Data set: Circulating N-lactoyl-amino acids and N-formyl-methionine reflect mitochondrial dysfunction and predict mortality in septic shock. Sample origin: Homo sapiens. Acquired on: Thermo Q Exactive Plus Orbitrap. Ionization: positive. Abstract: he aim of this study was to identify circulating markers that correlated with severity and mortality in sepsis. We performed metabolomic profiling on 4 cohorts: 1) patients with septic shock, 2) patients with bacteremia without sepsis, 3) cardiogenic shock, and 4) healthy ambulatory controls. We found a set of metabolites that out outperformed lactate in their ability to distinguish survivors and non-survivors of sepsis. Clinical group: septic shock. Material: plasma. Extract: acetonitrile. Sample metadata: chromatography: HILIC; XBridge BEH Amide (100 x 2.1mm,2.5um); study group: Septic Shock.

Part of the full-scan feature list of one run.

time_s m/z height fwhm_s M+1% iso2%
233 148.097 5.2e5 6 - -
233 334.168 2.3e5 6 - -
233 287.160 1.9e5 6 - -
233 348.128 1.2e5 6 - -
233 841.277 1.1e5 10 - -
233 353.084 8.2e4 5 - -
234 610.215 4.0e5 10 - -
234 184.097 3.0e5 12 - -
234 257.226 2.5e5 5 - -
234 245.096 1.7e5 6 - -
234 291.069 1.2e5 7 - -
234 170.045 1.1e5 5 - -
234 210.113 8.7e4 6 - -
234 142.061 8.2e4 9 - -
234 262.147 7.9e4 5 - -
235 186.113 5.1e5 13 - -
235 363.238 3.3e5 7 21 -
235 189.087 3.1e5 7 - -
235 392.101 2.9e5 6 - -
235 162.022 2.2e5 13 - -
235 106.065 1.3e5 6 - -
235 319.129 1.2e5 6 - -
235 264.163 1.2e5 5 - -
235 294.052 9.5e4 12 - -
236 152.071 1.1e6 6 9 -
236 431.181 1.0e6 5 23 -
236 275.110 8.4e5 7 11 -
236 385.219 7.7e5 7 20 -
236 168.102 3.3e5 7 - -
236 207.077 2.0e5 7 - -
236 299.106 1.8e5 7 - -
236 134.027 1.8e5 7 - -
236 211.069 1.6e5 6 - -
236 132.044 1.1e5 7 - -
236 351.062 1.1e5 9 - -
236 99.092 1.0e5 7 - -
236 237.087 1.0e5 6 - -
236 291.084 8.5e4 6 - -
236 376.269 8.4e4 6 - -
236 172.072 8.4e4 11 - -
236 88.022 8.0e4 6 - -
238 285.085 9.8e5 7 11 -
238 354.122 2.2e5 16 20 -
238 238.071 1.8e5 9 - -
238 323.074 1.7e5 7 - -
238 321.156 1.6e5 7 - -
238 318.118 1.3e5 6 - -
238 208.118 1.2e5 6 - -
238 243.057 1.1e5 5 - -
238 403.114 8.7e4 5 - -
238 339.146 8.0e4 6 - -
239 141.102 1.3e6 9 8 -
239 311.146 1.3e6 6 13 -
239 301.089 1.0e6 20 10 -
239 206.104 7.7e5 6 - -
239 198.076 6.5e5 6 8 -
239 207.096 4.3e5 10 20 -
239 289.165 4.3e5 6 17 -
239 315.134 2.4e5 7 - -
239 235.133 2.0e5 6 - -
239 175.090 2.0e5 14 - -
239 271.154 2.0e5 7 - -
239 253.143 1.5e5 7 - -
239 306.191 1.4e5 6 - -
239 327.120 1.1e5 6 - -
239 195.088 8.8e4 10 - -
239 360.133 8.0e4 12 - -
240 554.144 5.6e5 8 29 -
240 205.051 2.4e5 9 - -
240 347.217 2.2e5 7 - -
240 104.992 1.6e5 13 - -
240 542.289 9.5e4 5 - -
241 263.154 9.7e5 10 9 -
241 428.300 9.3e5 6 28 -
241 244.154 3.7e5 7 14 -
241 302.196 1.8e5 8 - -
241 73.076 9.1e4 37 - -
241 308.056 8.6e4 5 - -
242 466.301 7.9e4 5 - -
244 462.197 1.2e6 6 24 -
244 118.123 8.6e5 9 6 -
244 249.061 7.7e5 7 14 -
244 425.183 3.8e5 7 24 -
244 251.128 3.0e5 6 - -
244 209.117 2.4e5 6 - -
244 447.165 2.2e5 7 - -
244 157.076 2.2e5 6 - -
244 170.060 2.1e5 7 - -
244 269.138 1.6e5 7 - -
244 115.054 1.1e5 6 - -
244 143.073 1.1e5 6 - -
244 158.084 1.0e5 4 - -
244 463.138 8.5e4 5 - -
244 142.065 8.1e4 6 - -
244 265.035 8.0e4 5 - -
245 146.060 1.4e6 8 12 -
245 183.069 8.3e5 11 - -
245 524.132 7.9e5 5 - -
245 759.287 7.1e5 6 50 -
245 409.187 6.8e5 5 - -
